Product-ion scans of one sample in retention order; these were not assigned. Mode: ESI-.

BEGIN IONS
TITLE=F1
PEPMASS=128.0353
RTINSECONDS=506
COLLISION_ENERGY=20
128.035 100
57.373 6
54.583 4
END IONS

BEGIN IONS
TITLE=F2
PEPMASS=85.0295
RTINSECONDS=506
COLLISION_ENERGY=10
85.030 100
65.962 11
END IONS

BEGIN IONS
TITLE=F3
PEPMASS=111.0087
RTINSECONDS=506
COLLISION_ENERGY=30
111.010 100
68.026 86
END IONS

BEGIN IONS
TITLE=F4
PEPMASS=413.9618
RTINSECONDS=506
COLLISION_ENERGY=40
331.961 7
249.956 17
203.087 83
202.079 100
201.072 26
143.992 12
61.988 44
58.045 5
55.944 5
END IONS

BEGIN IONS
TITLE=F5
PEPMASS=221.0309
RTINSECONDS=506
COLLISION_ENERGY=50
221.031 6
203.087 76
202.079 100
201.071 24
71.078 4
59.014 21
END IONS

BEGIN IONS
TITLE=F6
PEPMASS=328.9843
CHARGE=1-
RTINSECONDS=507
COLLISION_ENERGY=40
262.976 4
246.982 56
203.087 77
202.079 92
201.071 22
141.017 56
80.040 5
59.014 100
53.044 4
END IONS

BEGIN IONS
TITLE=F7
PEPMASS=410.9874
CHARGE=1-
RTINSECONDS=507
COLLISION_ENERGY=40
328.983 12
313.277 4
246.981 85
203.087 74
202.079 100
202.056 9
201.072 31
141.017 60
81.989 4
59.014 82
END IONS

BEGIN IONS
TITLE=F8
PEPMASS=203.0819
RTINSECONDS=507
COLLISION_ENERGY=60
201.071 87
107.122 11
61.988 36
59.014 100
58.905 13
END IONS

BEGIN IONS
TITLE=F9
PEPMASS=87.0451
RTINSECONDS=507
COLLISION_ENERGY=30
87.045 100
82.451 32
END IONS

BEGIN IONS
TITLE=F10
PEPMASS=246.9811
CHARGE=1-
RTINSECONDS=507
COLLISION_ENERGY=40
246.980 5
228.756 3
203.087 46
202.079 69
201.071 15
141.017 39
82.889 3
59.014 100
END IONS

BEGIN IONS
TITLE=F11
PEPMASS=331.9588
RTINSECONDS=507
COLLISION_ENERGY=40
249.956 12
203.087 77
202.079 86
201.071 25
143.992 13
61.988 100
END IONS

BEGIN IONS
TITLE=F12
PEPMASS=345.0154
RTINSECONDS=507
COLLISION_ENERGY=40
246.981 8
203.087 76
202.079 100
201.072 28
180.927 4
141.017 30
116.972 3
76.873 3
59.014 49
END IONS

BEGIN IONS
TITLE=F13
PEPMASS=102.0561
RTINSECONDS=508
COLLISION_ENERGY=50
102.056 16
91.220 14
84.699 14
72.782 13
69.474 14
68.012 14
63.680 15
61.988 100
55.611 13
END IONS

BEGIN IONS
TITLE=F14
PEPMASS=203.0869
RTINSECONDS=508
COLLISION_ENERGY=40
203.087 100
201.071 36
103.060 4
100.857 3
61.988 10
59.014 29
END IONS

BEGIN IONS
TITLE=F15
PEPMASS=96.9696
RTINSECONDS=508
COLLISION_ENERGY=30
96.970 60
78.959 100
67.946 7
END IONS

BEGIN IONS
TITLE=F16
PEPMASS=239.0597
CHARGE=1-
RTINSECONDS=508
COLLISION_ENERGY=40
223.057 4
223.028 100
223.007 2
223.000 3
203.087 60
202.079 67
201.071 16
196.979 3
149.010 3
116.973 3
111.859 2
93.001 3
91.022 8
89.957 2
74.991 6
END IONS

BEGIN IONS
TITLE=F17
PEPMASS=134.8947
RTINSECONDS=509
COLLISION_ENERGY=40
134.895 100
108.032 18
99.926 5
93.021 15
66.010 28
END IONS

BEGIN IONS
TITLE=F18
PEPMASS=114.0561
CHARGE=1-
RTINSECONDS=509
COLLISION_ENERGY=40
114.056 100
95.705 4
88.155 4
85.927 4
78.256 5
57.632 4
END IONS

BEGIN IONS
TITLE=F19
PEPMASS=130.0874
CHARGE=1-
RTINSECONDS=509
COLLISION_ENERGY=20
130.087 100
61.988 3
END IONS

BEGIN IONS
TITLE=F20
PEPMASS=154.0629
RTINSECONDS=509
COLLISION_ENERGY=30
154.063 100
146.424 42
80.198 43
74.113 52
64.939 48
55.019 42
END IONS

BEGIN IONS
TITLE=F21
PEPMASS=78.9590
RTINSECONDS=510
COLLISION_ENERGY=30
78.959 100
74.254 7
72.346 8
57.745 8
55.331 8
52.806 7
END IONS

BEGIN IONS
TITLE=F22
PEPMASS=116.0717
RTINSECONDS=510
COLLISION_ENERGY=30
116.072 100
99.926 11
END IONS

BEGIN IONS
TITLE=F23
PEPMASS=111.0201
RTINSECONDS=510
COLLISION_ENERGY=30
111.020 100
105.909 18
END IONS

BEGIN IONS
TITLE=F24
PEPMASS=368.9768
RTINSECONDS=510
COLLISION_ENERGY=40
286.975 14
270.942 7
246.981 6
204.971 28
203.087 89
202.079 100
201.072 24
188.940 9
141.018 5
99.007 4
72.096 4
59.014 39
END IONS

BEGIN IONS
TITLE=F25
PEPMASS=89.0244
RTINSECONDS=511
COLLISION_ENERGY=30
89.024 100
61.775 4
END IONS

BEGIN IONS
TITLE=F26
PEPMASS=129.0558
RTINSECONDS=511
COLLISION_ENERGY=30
129.093 47
129.056 100
128.901 38
END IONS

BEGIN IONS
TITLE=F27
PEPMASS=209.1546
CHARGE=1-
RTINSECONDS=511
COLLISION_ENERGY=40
209.155 28
203.087 73
202.079 100
201.072 22
121.030 15
END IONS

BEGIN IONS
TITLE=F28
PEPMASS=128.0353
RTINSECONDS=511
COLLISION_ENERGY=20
128.035 100
116.228 4
83.147 4
65.519 3
55.113 4
53.145 4
END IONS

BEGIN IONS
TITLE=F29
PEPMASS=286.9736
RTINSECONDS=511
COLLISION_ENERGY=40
204.970 26
203.087 75
202.079 100
201.072 20
188.941 3
153.035 4
59.014 38
END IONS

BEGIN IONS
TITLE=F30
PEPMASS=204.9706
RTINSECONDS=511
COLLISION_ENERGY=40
203.087 77
202.079 100
201.071 29
149.118 4
99.007 4
78.980 3
61.988 8
59.014 66
END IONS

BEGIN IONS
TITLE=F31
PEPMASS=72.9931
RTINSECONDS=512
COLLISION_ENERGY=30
72.993 100
64.865 11
END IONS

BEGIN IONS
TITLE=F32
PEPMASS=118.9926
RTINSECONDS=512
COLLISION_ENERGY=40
118.993 10
101.924 10
101.007 15
94.981 25
93.021 9
92.025 7
92.013 21
76.970 100
66.010 55
61.989 18
END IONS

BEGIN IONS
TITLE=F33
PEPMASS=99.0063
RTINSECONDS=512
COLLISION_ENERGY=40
99.009 9
59.014 100
END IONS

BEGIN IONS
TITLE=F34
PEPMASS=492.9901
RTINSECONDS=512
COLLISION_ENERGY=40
336.834 3
328.981 17
269.139 3
246.981 14
203.087 74
202.079 100
201.072 25
141.017 13
127.922 4
92.121 3
59.014 15
END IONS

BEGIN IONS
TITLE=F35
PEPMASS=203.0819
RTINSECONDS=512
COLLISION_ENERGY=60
201.072 76
61.988 15
59.014 100
END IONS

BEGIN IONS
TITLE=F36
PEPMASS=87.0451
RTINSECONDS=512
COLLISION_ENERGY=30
87.045 100
78.329 26
71.142 23
END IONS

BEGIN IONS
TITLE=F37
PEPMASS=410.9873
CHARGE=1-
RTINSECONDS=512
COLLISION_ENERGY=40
328.985 15
266.749 4
249.877 4
246.982 60
203.087 82
202.079 100
201.073 23
188.941 4
182.989 6
141.017 52
59.014 62
53.931 4
END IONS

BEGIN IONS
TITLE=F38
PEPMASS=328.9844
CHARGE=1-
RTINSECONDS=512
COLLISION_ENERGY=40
246.981 51
203.087 76
202.079 100
201.073 29
162.983 7
141.017 47
59.014 88
53.075 3
END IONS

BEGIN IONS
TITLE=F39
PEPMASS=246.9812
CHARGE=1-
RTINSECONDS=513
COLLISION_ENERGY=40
203.087 42
202.079 55
201.071 18
182.989 3
150.859 3
141.017 36
120.061 3
104.940 3
59.014 100
END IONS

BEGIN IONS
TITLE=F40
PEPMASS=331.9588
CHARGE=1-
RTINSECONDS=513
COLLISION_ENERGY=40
263.870 4
249.956 12
246.048 4
203.087 62
202.079 85
201.072 17
176.948 3
143.992 19
61.988 100
51.074 4
END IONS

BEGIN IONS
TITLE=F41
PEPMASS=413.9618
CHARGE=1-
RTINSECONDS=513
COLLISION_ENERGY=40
332.394 5
276.910 5
249.957 17
203.087 80
202.079 100
201.071 33
143.992 12
98.914 5
61.988 63
END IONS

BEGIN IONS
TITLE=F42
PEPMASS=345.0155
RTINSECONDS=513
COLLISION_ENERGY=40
303.000 5
268.185 5
246.982 12
203.086 76
202.079 100
201.070 30
200.124 5
180.927 6
141.017 51
59.014 72
END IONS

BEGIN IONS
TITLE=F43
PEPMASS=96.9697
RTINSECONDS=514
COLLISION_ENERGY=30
96.970 57
78.959 100
END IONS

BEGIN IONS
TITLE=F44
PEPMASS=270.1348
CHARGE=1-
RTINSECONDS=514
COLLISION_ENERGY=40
270.135 6
203.087 85
202.079 100
201.072 22
184.888 5
85.870 5
END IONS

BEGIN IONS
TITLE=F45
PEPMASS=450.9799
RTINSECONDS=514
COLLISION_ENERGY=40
433.173 5
352.946 7
328.984 6
286.974 14
270.942 6
246.981 9
206.948 5
204.971 18
203.087 66
202.079 100
201.072 25
188.939 15
141.017 8
61.988 7
59.014 22
50.003 4
END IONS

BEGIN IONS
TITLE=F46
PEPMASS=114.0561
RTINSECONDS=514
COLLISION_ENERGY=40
114.056 100
73.776 4
END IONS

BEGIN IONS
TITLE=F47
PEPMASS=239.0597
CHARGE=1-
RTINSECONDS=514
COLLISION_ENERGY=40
223.057 3
223.029 100
223.008 2
207.000 3
203.087 36
202.079 43
201.072 11
196.980 3
149.010 3
116.973 2
91.022 9
74.991 10
59.014 3
END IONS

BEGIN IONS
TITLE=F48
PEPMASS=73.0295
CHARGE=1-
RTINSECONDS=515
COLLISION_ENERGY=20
57.887 100
END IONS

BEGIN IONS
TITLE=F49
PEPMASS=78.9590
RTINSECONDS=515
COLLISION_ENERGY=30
78.959 100
68.891 10
END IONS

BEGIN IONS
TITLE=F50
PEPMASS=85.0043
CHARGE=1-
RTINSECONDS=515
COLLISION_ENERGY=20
85.236 100
END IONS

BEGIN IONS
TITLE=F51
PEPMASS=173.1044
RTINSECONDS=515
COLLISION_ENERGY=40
154.947 100
131.083 8
76.970 6
END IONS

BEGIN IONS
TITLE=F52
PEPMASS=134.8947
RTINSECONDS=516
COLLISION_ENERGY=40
134.895 100
108.032 14
102.913 1
99.926 5
93.021 13
92.026 3
66.010 24
END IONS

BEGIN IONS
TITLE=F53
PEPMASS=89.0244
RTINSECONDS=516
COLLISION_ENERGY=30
89.024 100
59.743 3
END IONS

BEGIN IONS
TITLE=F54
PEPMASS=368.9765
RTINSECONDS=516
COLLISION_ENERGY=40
357.310 4
286.972 6
246.982 4
206.948 4
204.971 35
203.087 71
202.079 100
201.071 20
188.940 9
141.017 6
127.148 4
99.006 5
61.989 4
59.014 34
END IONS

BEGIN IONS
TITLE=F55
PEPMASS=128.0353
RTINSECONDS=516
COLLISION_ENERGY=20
128.035 100
92.093 4
86.171 4
50.555 4
50.300 4
END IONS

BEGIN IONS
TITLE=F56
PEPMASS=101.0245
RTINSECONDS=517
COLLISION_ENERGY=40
93.761 93
80.278 78
59.014 100
57.452 98
50.211 85
END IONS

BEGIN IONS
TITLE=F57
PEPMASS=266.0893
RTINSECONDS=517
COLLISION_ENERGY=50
203.087 72
202.079 100
201.073 20
134.047 6
129.082 4
96.960 5
92.908 4
61.988 18
END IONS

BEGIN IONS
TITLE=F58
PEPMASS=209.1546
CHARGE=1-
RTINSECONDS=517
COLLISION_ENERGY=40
209.155 33
203.087 72
202.079 100
202.056 7
201.071 24
152.936 4
121.030 11
102.001 4
END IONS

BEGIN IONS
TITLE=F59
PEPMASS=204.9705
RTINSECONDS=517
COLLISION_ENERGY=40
203.087 84
202.079 100
202.027 4
201.072 27
99.007 5
61.989 11
59.014 86
END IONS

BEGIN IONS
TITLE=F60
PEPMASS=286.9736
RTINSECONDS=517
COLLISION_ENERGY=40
204.971 27
203.087 79
202.079 100
201.072 28
99.007 7
59.014 44
53.984 4
52.952 4
END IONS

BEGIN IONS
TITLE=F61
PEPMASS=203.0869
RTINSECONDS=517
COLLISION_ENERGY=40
203.087 100
201.072 34
61.989 7
59.014 33
END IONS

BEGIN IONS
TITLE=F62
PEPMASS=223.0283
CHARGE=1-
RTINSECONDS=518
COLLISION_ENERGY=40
203.087 67
202.079 100
201.071 17
150.010 4
145.001 3
74.991 5
END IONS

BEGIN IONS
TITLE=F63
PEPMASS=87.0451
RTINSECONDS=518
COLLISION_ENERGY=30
87.045 100
70.823 26
END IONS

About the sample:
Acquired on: Thermo Orbitrap Exploris 120
Run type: pooled QC
This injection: material: Tumor cells; chromatography: HILIC; Atlantis Premier BEH Z-HILIC Column (2.1 × 100 mm, 1.7 μm)
Title: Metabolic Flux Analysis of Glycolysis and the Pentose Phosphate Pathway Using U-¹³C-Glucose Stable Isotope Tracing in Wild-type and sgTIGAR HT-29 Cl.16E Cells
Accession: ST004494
